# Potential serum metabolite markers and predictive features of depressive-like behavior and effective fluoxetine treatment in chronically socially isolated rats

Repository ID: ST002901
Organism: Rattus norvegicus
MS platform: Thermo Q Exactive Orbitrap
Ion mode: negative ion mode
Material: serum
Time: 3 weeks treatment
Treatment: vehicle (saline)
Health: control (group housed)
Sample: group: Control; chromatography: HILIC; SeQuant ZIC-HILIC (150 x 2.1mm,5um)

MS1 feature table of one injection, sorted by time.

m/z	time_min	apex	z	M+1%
386.9141	10.62	2.9e4	-	-
187.0021	10.62	2.8e4	-	-
128.9546	10.68	2.3e5	-	-
128.9689	10.68	1.5e5	-	-
364.8697	10.68	1.5e5	-	-
280.9083	10.68	1.4e5	-	-
128.9441	10.68	9.3e4	-	-
478.8205	10.68	7.2e4	-	-
426.8678	10.68	5.2e4	-	-
170.9712	10.68	3.7e4	-	-
218.9915	10.73	1.1e5	-	-
81.0462	10.73	7.9e4	-	-
125.0370	10.73	6.2e4	-	-
145.9508	10.73	5.3e4	-	-
128.9462	10.73	4.9e4	-	-
450.8290	10.73	4.5e4	-	-
366.8678	10.73	3.0e4	-	-
126.0322	10.73	3.0e4	-	-
113.0258	10.78	5.7e5	-	-
93.0102	10.78	4.2e4	-	-
98.9078	10.78	1.6e4	-	-
243.9680	10.84	5.0e5	-	-
99.9267	10.84	1.3e5	-	-
144.9246	10.84	1.1e5	-	-
115.9219	10.84	9.1e4	-	-
89.0479	10.84	8.7e4	-	-
173.9633	10.84	6.0e4	-	-
244.9677	10.84	4.8e4	-	-
191.0569	10.84	3.7e4	-	-
155.9529	10.84	3.4e4	-	-
217.0122	10.84	3.3e4	-	-
241.9738	10.84	3.0e4	-	-
117.9300	10.84	2.6e4	-	-
201.9583	10.84	2.4e4	-	-
134.8959	10.84	2.0e4	-	-
179.0651	10.84	1.8e4	-	-
109.0421	10.84	1.6e4	-	-
194.9249	10.84	1.6e4	-	-
82.0303	10.84	1.4e4	-	-
192.0884	10.84	1.3e4	-	-
